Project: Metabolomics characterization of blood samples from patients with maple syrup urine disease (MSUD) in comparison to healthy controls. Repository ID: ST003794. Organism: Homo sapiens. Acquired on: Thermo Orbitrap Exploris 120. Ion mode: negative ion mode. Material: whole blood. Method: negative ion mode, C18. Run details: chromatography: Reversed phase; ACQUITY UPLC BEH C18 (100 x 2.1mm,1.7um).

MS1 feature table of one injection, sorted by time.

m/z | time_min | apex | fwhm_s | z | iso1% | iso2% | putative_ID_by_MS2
121.943 | 6.30 | 5.7e6 | 4 | - | - | - |
325.184 | 6.30 | 7.2e7 | 5 | 1 | 20 | 4 |
452.278 | 6.30 | 8.9e6 | 2 | 1 | 22 | 5 | LPE 16:0, C21H44NO7P [M-H]-
478.293 | 6.31 | 1.9e7 | 3 | 1 | 25 | - | LPE 18:1, C23H46NO7P [M-H]-
153.868 | 6.33 | 3.6e7 | 14 | - | - | - |
155.865 | 6.33 | 2.3e7 | 10 | - | - | - |
89.023 | 6.33 | 1.3e7 | 6 | - | - | - |
82.971 | 6.33 | 7.5e6 | 6 | - | - | - |
257.212 | 6.33 | 5.0e6 | 2 | 1 | 15 | - |
154.868 | 6.33 | 4.6e6 | 7 | - | - | - |
132.922 | 6.34 | 1.2e7 | 6 | - | - | - |
355.194 | 6.34 | 1.0e7 | 4 | 1 | 21 | 5 |
116.920 | 6.34 | 6.9e6 | 5 | - | - | - |
764.499 | 6.34 | 5.5e6 | 7 | 1 | 50 | 38 |
327.233 | 6.35 | 5.9e6 | 2 | 1 | 28 | - |
530.301 | 6.35 | 5.2e6 | 3 | 1 | 27 | 35 |
540.330 | 6.35 | 3.9e6 | 3 | 1 | 26 | - |
339.200 | 6.36 | 7.7e7 | 6 | 1 | 21 | 5 |
436.283 | 6.36 | 5.0e7 | 3 | 1 | 25 | 4 | C21H43NO6P-
509.287 | 6.36 | 4.7e6 | 5 | 1 | 25 | - |
376.262 | 6.36 | 4.1e6 | 2 | 1 | 19 | 34 |
462.298 | 6.37 | 9.0e6 | 3 | 1 | 28 | - | C23H46NO6P [M-H]-
556.316 | 6.37 | 4.3e6 | 5 | 1 | 55 | 29 |
506.324 | 6.37 | 4.2e6 | 3 | 1 | 26 | - |
112.985 | 6.38 | 6.5e6 | 7 | - | - | - |
271.228 | 6.38 | 2.2e8 | 3 | 1 | 17 | 2 |
307.204 | 6.38 | 1.8e7 | 3 | 1 | 20 | 36 |
225.222 | 6.38 | 7.7e6 | 3 | 1 | 16 | - |
99.925 | 6.38 | 6.5e6 | 6 | - | - | - |
297.243 | 6.39 | 8.6e7 | 2 | 1 | 20 | 2 |
333.220 | 6.39 | 8.1e6 | 2 | - | - | - |
132.899 | 6.39 | 6.1e6 | 4 | - | - | - |
334.223 | 6.39 | 5.7e6 | 3 | 1 | 13 | 10 |
137.891 | 6.39 | 4.4e6 | 12 | - | - | - |
136.891 | 6.40 | 3.5e7 | 16 | - | - | - |
135.894 | 6.40 | 1.3e7 | 16 | - | - | - |
78.918 | 6.40 | 5.4e6 | 8 | - | - | - |
134.894 | 6.42 | 1.1e8 | 16 | - | - | - |
100.933 | 6.42 | 1.9e7 | 3 | - | - | - |
285.243 | 6.42 | 1.9e7 | 3 | 1 | 20 | 3 |
480.309 | 6.42 | 1.1e7 | 3 | 1 | 26 | 6 |
116.920 | 6.42 | 9.1e6 | 6 | - | - | - |
116.927 | 6.43 | 2.5e7 | 55 | - | - | - |
82.971 | 6.44 | 8.4e6 | 7 | - | - | - |
99.925 | 6.45 | 8.7e6 | 4 | - | - | - |
577.344 | 6.45 | 4.6e6 | 2 | 1 | 42 | 30 |
80.974 | 6.47 | 2.2e7 | 11 | - | - | - |
464.314 | 6.48 | 6.9e6 | 2 | 1 | 20 | - | C23H47NO6P-
299.259 | 6.49 | 5.4e7 | 3 | 1 | 19 | 2 |
112.985 | 6.49 | 6.6e6 | 3 | - | - | - |
335.236 | 6.50 | 5.3e6 | 3 | 1 | 22 | 35 |
485.282 | 6.50 | 1.7e7 | 7 | 1 | 36 | 5 |
489.277 | 6.50 | 4.3e6 | 7 | 1 | 31 | - |
115.920 | 6.51 | 8.0e7 | 37 | - | - | - |
116.920 | 6.51 | 9.3e6 | 4 | - | - | - |
80.916 | 6.51 | 6.4e6 | 12 | - | - | - |
156.980 | 6.51 | 6.2e6 | 55 | 1 | 3 | 11 |
113.925 | 6.51 | 4.6e6 | 29 | - | - | - |
158.975 | 6.52 | 1.1e8 | 27 | - | - | - |
100.933 | 6.52 | 1.9e7 | 10 | - | - | - |
132.922 | 6.52 | 1.8e7 | 54 | - | - | - |
159.975 | 6.52 | 1.3e7 | 55 | 1 | 11 | - |
99.925 | 6.52 | 9.2e6 | 6 | - | - | - |
132.899 | 6.52 | 5.2e6 | 9 | - | - | - |
94.924 | 6.53 | 1.7e7 | 6 | - | - | - |
80.974 | 6.54 | 3.2e7 | 5 | - | - | - |
108.901 | 6.54 | 4.5e6 | 38 | - | - | - |
102.956 | 6.56 | 9.1e6 | 18 | - | - | - |
116.920 | 6.56 | 7.5e6 | 8 | - | - | - |
99.925 | 6.56 | 7.3e6 | 3 | - | - | - |
80.974 | 6.59 | 3.3e7 | 2 | - | - | - |
92.927 | 6.59 | 2.8e7 | 32 | - | - | - |
80.916 | 6.59 | 6.4e6 | 2 | - | - | - |
108.901 | 6.59 | 5.4e6 | 5 | - | - | - |
94.924 | 6.60 | 2.0e7 | 6 | - | - | - |
78.918 | 6.60 | 5.4e6 | 2 | - | - | - |
82.971 | 6.63 | 1.4e7 | 12 | - | - | - |
100.933 | 6.63 | 1.3e7 | 6 | - | - | - |
89.023 | 6.64 | 8.5e6 | 2 | - | - | - |
102.956 | 6.65 | 9.5e6 | 9 | - | - | - |
792.531 | 6.66 | 4.5e6 | 6 | 1 | 65 | 48 |
80.974 | 6.67 | 3.3e7 | 3 | - | - | - |
80.916 | 6.67 | 6.9e6 | 7 | - | - | - |
99.925 | 6.67 | 4.8e6 | 4 | - | - | - |
89.023 | 6.70 | 8.8e6 | 7 | - | - | - |
100.933 | 6.72 | 1.6e7 | 3 | - | - | - |
112.985 | 6.74 | 1.0e7 | 10 | - | - | - |
102.956 | 6.74 | 9.7e6 | 3 | - | - | - |
89.023 | 6.76 | 7.9e6 | 8 | - | - | - |
94.924 | 6.78 | 1.6e7 | 9 | - | - | - |
80.916 | 6.80 | 6.1e6 | 2 | - | - | - |
112.985 | 6.81 | 7.3e6 | 2 | - | - | - |
80.974 | 6.82 | 3.2e7 | 4 | - | - | - |
80.916 | 6.82 | 7.9e6 | 3 | - | - | - |
94.924 | 6.83 | 1.7e7 | 3 | - | - | - |
78.918 | 6.83 | 6.7e6 | 15 | - | - | - |
112.985 | 6.85 | 1.2e7 | 7 | - | - | - |
102.956 | 6.85 | 1.2e7 | 6 | - | - | - |
146.965 | 6.85 | 1.0e8 | 26 | - | - | - |
116.920 | 6.85 | 8.2e6 | 6 | - | - | - |
100.933 | 6.87 | 2.1e7 | 33 | - | - | - |
94.924 | 6.89 | 1.8e7 | 3 | - | - | - |
99.925 | 6.89 | 9.2e6 | 4 | - | - | - |
129.975 | 6.89 | 5.0e6 | 11 | - | - | - |
116.920 | 6.93 | 9.2e6 | 4 | - | - | - |
78.918 | 6.95 | 7.2e6 | 12 | - | - | - |
80.974 | 6.96 | 3.5e7 | 6 | - | - | - |
135.920 | 6.96 | 4.1e6 | 9 | - | - | - |
158.975 | 6.97 | 1.0e8 | 17 | - | - | - |
146.965 | 7.01 | 1.1e8 | 2 | - | - | - |
102.956 | 7.02 | 1.2e7 | 12 | 1 | 2 | - |
99.925 | 7.02 | 9.4e6 | 6 | - | - | - |
116.920 | 7.03 | 9.5e6 | 13 | - | - | - |
108.901 | 7.03 | 6.7e6 | 22 | - | - | - |
99.925 | 7.06 | 8.7e6 | 5 | - | - | - |
129.975 | 7.06 | 5.1e6 | 5 | - | - | - |
80.974 | 7.08 | 3.6e7 | 8 | - | - | - |
108.901 | 7.08 | 5.7e6 | 3 | - | - | - |
80.974 | 7.10 | 3.8e7 | 4 | - | - | - |
99.925 | 7.11 | 7.9e6 | 2 | - | - | - |
78.918 | 7.12 | 7.6e6 | 12 | - | - | - |
135.920 | 7.12 | 4.6e6 | 2 | - | - | - |
80.916 | 7.14 | 8.4e6 | 10 | - | - | - |
104.953 | 7.16 | 4.7e6 | 10 | - | - | - |
115.920 | 7.17 | 7.9e7 | 8 | - | - | - |
112.985 | 7.17 | 1.4e7 | 8 | 1 | 3 | - |
99.925 | 7.17 | 9.5e6 | 4 | - | - | - |
144.923 | 7.17 | 6.9e6 | 37 | - | - | - |
129.975 | 7.17 | 5.8e6 | 5 | - | - | - |
113.925 | 7.17 | 4.2e6 | 13 | - | - | - |
146.965 | 7.20 | 1.2e8 | 9 | 1 | 0 | - |
80.974 | 7.20 | 3.5e7 | 5 | - | - | - |
116.920 | 7.20 | 8.4e6 | 7 | - | - | - |
102.956 | 7.23 | 1.4e7 | 12 | - | - | - |
108.901 | 7.23 | 9.2e6 | 2 | - | - | - |
80.916 | 7.24 | 8.2e6 | 8 | - | - | - |
96.921 | 7.24 | 5.2e6 | 31 | - | - | - |
119.946 | 7.26 | 4.5e7 | 34 | - | - | - |
121.943 | 7.26 | 1.6e7 | 50 | - | - | - |
92.927 | 7.27 | 4.1e7 | 27 | - | - | - |
80.974 | 7.27 | 4.1e7 | 2 | - | - | - |
94.924 | 7.27 | 2.8e7 | 25 | - | - | - |
162.939 | 7.28 | 4.3e6 | 35 | - | - | - |
82.971 | 7.29 | 1.8e7 | 44 | - | - | - |
108.901 | 7.29 | 1.3e7 | 5 | - | - | - |
135.920 | 7.29 | 7.3e6 | 11 | - | - | - |
80.974 | 7.30 | 4.1e7 | 7 | - | - | - |
110.898 | 7.30 | 8.6e6 | 9 | - | - | - |
80.916 | 7.31 | 1.1e7 | 4 | - | - | - |
124.983 | 7.32 | 6.6e6 | 2 | - | - | - |
209.949 | 7.32 | 8.9e8 | 3 | 1 | 12 | 14 |
199.804 | 7.32 | 1.3e8 | 4 | 1 | 2 | 23 |
167.936 | 7.32 | 9.2e6 | 13 | - | - | - |
241.758 | 7.32 | 6.1e6 | 2 | - | - | - |
296.910 | 7.32 | 5.6e6 | 3 | 1 | 28 | 56 |
198.808 | 7.32 | 5.2e6 | 4 | - | - | - |
243.755 | 7.32 | 4.2e6 | 3 | - | - | - |
197.807 | 7.33 | 2.6e8 | 4 | - | - | - |
195.810 | 7.33 | 2.0e8 | 4 | 1 | 2 | 1 |
193.815 | 7.33 | 1.3e7 | 4 | - | - | - |
207.811 | 7.33 | 8.4e6 | 2 | - | - | - |
313.900 | 7.33 | 5.6e6 | 3 | - | - | - |
211.805 | 7.33 | 4.9e6 | 1 | - | - | - |
173.842 | 7.33 | 4.4e6 | 2 | - | - | - |
153.868 | 7.34 | 5.3e7 | 5 | - | - | - |
155.865 | 7.34 | 3.4e7 | 5 | - | - | - |
172.842 | 7.34 | 3.2e7 | 3 | - | - | - |
174.839 | 7.34 | 2.9e7 | 3 | - | - | - |
303.872 | 7.34 | 2.7e7 | 3 | 1 | 21 | 81 |
192.958 | 7.34 | 1.6e7 | 5 | 1 | 15 | 14 |
129.892 | 7.34 | 1.3e7 | 2 | - | - | - |
176.836 | 7.34 | 9.5e6 | 3 | - | - | - |
307.866 | 7.34 | 7.8e6 | 3 | - | - | - |
154.868 | 7.34 | 6.2e6 | 6 | - | - | - |
228.877 | 7.34 | 6.2e6 | 3 | - | - | - |
157.862 | 7.34 | 6.1e6 | 6 | - | - | - |
226.879 | 7.34 | 5.4e6 | 3 | - | - | - |
206.908 | 7.34 | 4.3e6 | 6 | - | - | - |
282.855 | 7.34 | 4.1e6 | 3 | 1 | 32 | 54 |
182.929 | 7.35 | 4.2e8 | 5 | 1 | 13 | 45 |
186.924 | 7.35 | 2.0e7 | 6 | - | - | - |
286.881 | 7.35 | 2.0e7 | 5 | 1 | 32 | 96 |
257.833 | 7.35 | 4.0e6 | 4 | - | - | - |
278.850 | 7.36 | 6.7e7 | 4 | 1 | 21 | 49 |
276.853 | 7.36 | 5.8e7 | 4 | 1 | 25 | - |
160.841 | 7.36 | 4.1e7 | 4 | 1 | 3 | 92 |
164.835 | 7.36 | 1.2e7 | 4 | - | - | - |
282.844 | 7.36 | 6.8e6 | 4 | 1 | 19 | - |
290.876 | 7.36 | 6.7e6 | 5 | 1 | 18 | - |
94.930 | 7.36 | 4.5e6 | 8 | - | - | - |
201.858 | 7.36 | 4.4e6 | 4 | - | - | - |
138.920 | 7.36 | 1.5e8 | 7 | 1 | 13 | 76 |
261.860 | 7.36 | 5.2e7 | 6 | - | - | - |
259.862 | 7.36 | 4.3e7 | 6 | 1 | 27 | - |
142.914 | 7.36 | 3.0e7 | 7 | - | - | - |
129.892 | 7.36 | 2.5e7 | 2 | - | - | - |
110.925 | 7.36 | 1.5e7 | 8 | - | - | - |
298.771 | 7.36 | 1.3e7 | 5 | - | - | - |
141.918 | 7.36 | 1.3e7 | 7 | - | - | - |
301.769 | 7.36 | 1.0e7 | 5 | - | - | - |
372.772 | 7.36 | 9.2e6 | 4 | 1 | 35 | 90 |
152.972 | 7.36 | 8.0e6 | 9 | - | - | - |
329.784 | 7.36 | 7.9e6 | 5 | 1 | 36 | 54 |
154.969 | 7.36 | 6.1e6 | 8 | - | - | - |
370.775 | 7.36 | 4.8e6 | 4 | - | - | - |
428.677 | 7.36 | 4.4e6 | 4 | 1 | 45 | 38 |
155.910 | 7.37 | 2.3e8 | 6 | - | - | - |
128.891 | 7.37 | 1.9e8 | 5 | 1 | 14 | 109 |
251.831 | 7.37 | 1.5e8 | 4 | 1 | 22 | 61 |
249.834 | 7.37 | 9.4e7 | 4 | 1 | 25 | - |
300.768 | 7.37 | 2.9e7 | 5 | - | - | - |
255.825 | 7.37 | 2.8e7 | 4 | 1 | 19 | 22 |
263.857 | 7.37 | 2.7e7 | 6 | 1 | 21 | 27 |
345.753 | 7.37 | 1.9e7 | 4 | 1 | 39 | 99 |
112.922 | 7.37 | 1.2e7 | 19 | - | - | - |
349.748 | 7.37 | 1.2e7 | 4 | 1 | 35 | 39 |
330.760 | 7.37 | 1.1e7 | 5 | 1 | 36 | - |
343.756 | 7.37 | 9.4e6 | 4 | 1 | 37 | - |
424.683 | 7.37 | 7.6e6 | 5 | - | - | - |
240.832 | 7.37 | 7.1e6 | 5 | - | - | - |
426.680 | 7.37 | 6.7e6 | 4 | - | - | - |
327.787 | 7.37 | 6.7e6 | 5 | - | - | - |
317.738 | 7.37 | 6.3e6 | 4 | - | - | - |
422.686 | 7.37 | 5.9e6 | 4 | - | - | - |
299.772 | 7.37 | 5.4e6 | 4 | - | - | - |
408.714 | 7.37 | 5.2e6 | 4 | 1 | 37 | 35 |
432.714 | 7.37 | 4.5e6 | 4 | 1 | 42 | - |
376.766 | 7.37 | 4.2e6 | 4 | 1 | 23 | 38 |
325.790 | 7.37 | 4.2e6 | 4 | - | - | - |
416.651 | 7.37 | 4.2e6 | 4 | 1 | 43 | 58 |
320.731 | 7.38 | 5.1e7 | 4 | 1 | 35 | 67 |
302.765 | 7.38 | 3.1e7 | 5 | 1 | 31 | 56 |
306.760 | 7.38 | 6.3e6 | 5 | 1 | 33 | 30 |
224.812 | 7.39 | 2.6e8 | 4 | 1 | 25 | 78 |
222.814 | 7.39 | 1.4e8 | 4 | - | - | - |
228.806 | 7.39 | 9.2e7 | 4 | 1 | 21 | 26 |
132.885 | 7.39 | 8.2e7 | 5 | 1 | 11 | 20 |
318.734 | 7.39 | 4.4e7 | 4 | - | - | - |
223.815 | 7.39 | 3.9e7 | 4 | - | - | - |
319.735 | 7.39 | 1.7e7 | 4 | - | - | - |
324.726 | 7.39 | 1.7e7 | 4 | 1 | 27 | 30 |
316.737 | 7.39 | 1.6e7 | 4 | - | - | - |
305.763 | 7.39 | 6.2e6 | 4 | - | - | - |
434.712 | 7.39 | 5.9e6 | 4 | 1 | 41 | 71 |
406.717 | 7.39 | 5.1e6 | 5 | - | - | - |
396.688 | 7.39 | 4.5e6 | 4 | - | - | - |
328.763 | 7.40 | 1.1e7 | 5 | 1 | 37 | - |
338.792 | 7.40 | 6.2e6 | 6 | - | - | - |
332.757 | 7.40 | 6.2e6 | 5 | 1 | 35 | 47 |
314.791 | 7.40 | 5.7e6 | 5 | - | - | - |
340.789 | 7.40 | 5.0e6 | 6 | - | - | - |
326.766 | 7.40 | 4.6e6 | 5 | - | - | - |
404.720 | 7.40 | 4.3e6 | 5 | - | - | - |
425.684 | 7.40 | 4.2e6 | 4 | - | - | - |
157.907 | 7.40 | 1.7e8 | 6 | 1 | 12 | 26 |
234.840 | 7.40 | 1.7e8 | 6 | 1 | 24 | 65 |
232.843 | 7.40 | 1.1e8 | 6 | 1 | 26 | - |
238.835 | 7.40 | 3.5e7 | 6 | 1 | 16 | - |
156.911 | 7.40 | 2.9e7 | 6 | 1 | 5 | 69 |
310.797 | 7.40 | 1.5e7 | 6 | - | - | - |
262.860 | 7.40 | 1.3e7 | 6 | - | - | - |
312.794 | 7.40 | 1.2e7 | 5 | - | - | - |
308.800 | 7.40 | 8.8e6 | 5 | - | - | - |
311.798 | 7.40 | 5.8e6 | 6 | - | - | - |
442.743 | 7.41 | 9.1e6 | 5 | 1 | 43 | 103 |
446.738 | 7.41 | 6.3e6 | 5 | 1 | 37 | 36 |
320.826 | 7.41 | 5.1e6 | 2 | 1 | 27 | 63 |
269.891 | 7.42 | 2.8e7 | 8 | 1 | 29 | 95 |
348.821 | 7.42 | 1.1e7 | 2 | 1 | 35 | 71 |
454.769 | 7.42 | 9.8e6 | 2 | 1 | 36 | 53 |
452.772 | 7.42 | 9.6e6 | 2 | - | - | - |
346.824 | 7.42 | 5.9e6 | 3 | - | - | - |
453.773 | 7.42 | 5.1e6 | 2 | - | - | - |
244.869 | 7.43 | 1.3e8 | 6 | 1 | 23 | 48 |
242.872 | 7.43 | 1.1e8 | 6 | 1 | 26 | - |
165.939 | 7.43 | 2.1e7 | 12 | - | - | - |
248.864 | 7.43 | 1.4e7 | 6 | 1 | 20 | 13 |
358.850 | 7.43 | 1.3e7 | 5 | 1 | 36 | 49 |
356.853 | 7.43 | 9.5e6 | 5 | 1 | 39 | - |
462.801 | 7.43 | 8.9e6 | 4 | 1 | 48 | 79 |
273.886 | 7.43 | 8.3e6 | 9 | 1 | 17 | 14 |
460.804 | 7.43 | 4.5e6 | 5 | - | - | - |
576.781 | 7.43 | 4.1e6 | 3 | - | - | - |
279.920 | 7.44 | 3.2e7 | 4 | 1 | 28 | 64 |
368.878 | 7.44 | 2.2e7 | 4 | 1 | 36 | 35 |
482.858 | 7.44 | 9.7e6 | 3 | - | - | - |
472.830 | 7.44 | 9.1e6 | 4 | - | - | - |
367.882 | 7.44 | 8.5e6 | 3 | - | - | - |
480.861 | 7.44 | 7.7e6 | 3 | - | - | - |
224.906 | 7.44 | 7.2e6 | 5 | - | - | - |
175.968 | 7.44 | 6.5e6 | 4 | 1 | 14 | 12 |
226.903 | 7.44 | 6.2e6 | 5 | 1 | 25 | 36 |
586.810 | 7.44 | 6.1e6 | 3 | - | - | - |
474.827 | 7.44 | 6.0e6 | 4 | 1 | 49 | 35 |
470.832 | 7.44 | 5.5e6 | 4 | - | - | - |
483.859 | 7.44 | 5.5e6 | 3 | - | - | - |
473.831 | 7.44 | 5.4e6 | 3 | - | - | - |
484.856 | 7.44 | 4.0e6 | 3 | 1 | 49 | 29 |
481.862 | 7.44 | 4.0e6 | 3 | - | - | - |
587.811 | 7.44 | 3.9e6 | 3 | - | - | - |
584.812 | 7.44 | 3.9e6 | 3 | - | - | - |
252.901 | 7.44 | 1.4e8 | 3 | 1 | 25 | 90 |
158.978 | 7.44 | 1.1e8 | 3 | 1 | 2 | 14 |
148.949 | 7.44 | 9.4e7 | 5 | 1 | 2 | 49 |
262.930 | 7.44 | 7.9e7 | 3 | 1 | 25 | 58 |
272.959 | 7.44 | 4.2e7 | 3 | 1 | 25 | 30 |
256.896 | 7.44 | 4.0e7 | 4 | 1 | 21 | 15 |
376.910 | 7.44 | 2.0e7 | 3 | 1 | 40 | 72 |
366.881 | 7.44 | 1.9e7 | 4 | - | - | - |
159.978 | 7.44 | 1.3e7 | 3 | 1 | 13 | - |
386.939 | 7.44 | 1.2e7 | 3 | - | - | - |
149.950 | 7.44 | 1.2e7 | 5 | 1 | 11 | 34 |
266.925 | 7.44 | 8.2e6 | 3 | - | - | - |
120.954 | 7.44 | 8.1e6 | 4 | 1 | 12 | 44 |
130.983 | 7.44 | 7.0e6 | 3 | 1 | 17 | 13 |
289.949 | 7.44 | 6.4e6 | 3 | 1 | 31 | 30 |
492.888 | 7.44 | 6.0e6 | 3 | 1 | 40 | 38 |
387.940 | 7.44 | 5.6e6 | 2 | - | - | - |
490.890 | 7.44 | 5.4e6 | 3 | - | - | - |
152.943 | 7.44 | 4.7e6 | 5 | - | - | - |
234.935 | 7.44 | 4.7e6 | 3 | 1 | 23 | 67 |
388.936 | 7.44 | 4.7e6 | 2 | 1 | 38 | - |
283.915 | 7.44 | 4.0e6 | 3 | - | - | - |
491.891 | 7.44 | 4.0e6 | 2 | - | - | - |
159.844 | 7.46 | 4.6e6 | 3 | - | - | - |
162.842 | 7.47 | 2.0e7 | 3 | - | - | - |
164.839 | 7.47 | 1.9e7 | 3 | - | - | - |
166.835 | 7.47 | 8.8e6 | 3 | - | - | - |
161.842 | 7.47 | 5.5e6 | 5 | - | - | - |
163.839 | 7.47 | 4.1e6 | 7 | - | - | - |
168.831 | 7.48 | 4.3e6 | 3 | - | - | - |
170.832 | 7.48 | 1.2e7 | 4 | 1 | 6 | 52 |
168.835 | 7.48 | 7.4e6 | 4 | - | - | - |
312.794 | 7.48 | 4.2e6 | 6 | - | - | - |
233.844 | 7.49 | 8.5e6 | 7 | - | - | - |
158.846 | 7.49 | 7.1e6 | 10 | - | - | - |
310.797 | 7.49 | 4.7e6 | 5 | - | - | - |
160.841 | 7.50 | 9.6e7 | 12 | - | - | - |
162.838 | 7.50 | 9.3e7 | 11 | - | - | - |
234.840 | 7.50 | 4.7e7 | 7 | 1 | 25 | 69 |
164.835 | 7.50 | 2.7e7 | 12 | - | - | - |
261.860 | 7.50 | 8.5e6 | 9 | - | - | - |
259.863 | 7.50 | 6.4e6 | 9 | - | - | - |
228.806 | 7.50 | 5.4e6 | 9 | - | - | - |
300.768 | 7.50 | 4.8e6 | 6 | - | - | - |
302.765 | 7.50 | 4.4e6 | 6 | - | - | - |
222.814 | 7.51 | 8.7e6 | 8 | 1 | 25 | - |
320.731 | 7.51 | 5.4e6 | 8 | - | - | - |
110.925 | 7.52 | 1.1e7 | 7 | - | - | - |
129.892 | 7.52 | 7.9e6 | 10 | - | - | - |
82.971 | 7.52 | 6.6e6 | 4 | - | - | - |
318.734 | 7.52 | 4.8e6 | 8 | 1 | 36 | - |
263.857 | 7.52 | 4.3e6 | 9 | - | - | - |
224.812 | 7.53 | 1.6e7 | 9 | 1 | 26 | 76 |
92.927 | 7.53 | 5.9e6 | 4 | - | - | - |
182.929 | 7.54 | 5.3e7 | 11 | 1 | 13 | 45 |
80.974 | 7.55 | 1.3e7 | 7 | - | - | - |
155.865 | 7.56 | 1.0e7 | 12 | - | - | - |
94.924 | 7.56 | 4.3e6 | 25 | - | - | - |
153.868 | 7.57 | 1.6e7 | 13 | - | - | - |
209.949 | 7.58 | 2.5e7 | 13 | 1 | 13 | 15 |
89.023 | 7.60 | 1.1e7 | 11 | - | - | - |
174.839 | 7.60 | 4.5e6 | 12 | - | - | - |
172.842 | 7.60 | 4.2e6 | 13 | - | - | - |
92.927 | 7.60 | 6.1e6 | 5 | - | - | - |
82.971 | 7.61 | 4.3e6 | 12 | - | - | - |
89.023 | 7.63 | 1.3e7 | 2 | - | - | - |
110.925 | 7.64 | 7.8e6 | 2 | - | - | - |
89.023 | 7.67 | 1.3e7 | 2 | - | - | - |
110.925 | 7.67 | 7.6e6 | 4 | - | - | - |
91.003 | 7.69 | 5.2e7 | 16 | - | - | - |
92.927 | 7.72 | 5.9e6 | 7 | - | - | - |
80.974 | 7.74 | 6.3e6 | 9 | - | - | - |
91.003 | 7.75 | 5.0e7 | 6 | - | - | - |
91.003 | 7.84 | 4.6e7 | 4 | - | - | - |
91.003 | 7.91 | 4.9e7 | 7 | - | - | - |
96.959 | 7.91 | 4.0e6 | 14 | - | - | - |
96.959 | 7.94 | 4.2e6 | 3 | - | - | - |
92.927 | 7.95 | 4.4e6 | 2 | - | - | - |
92.927 | 7.97 | 4.4e6 | 2 | - | - | - |
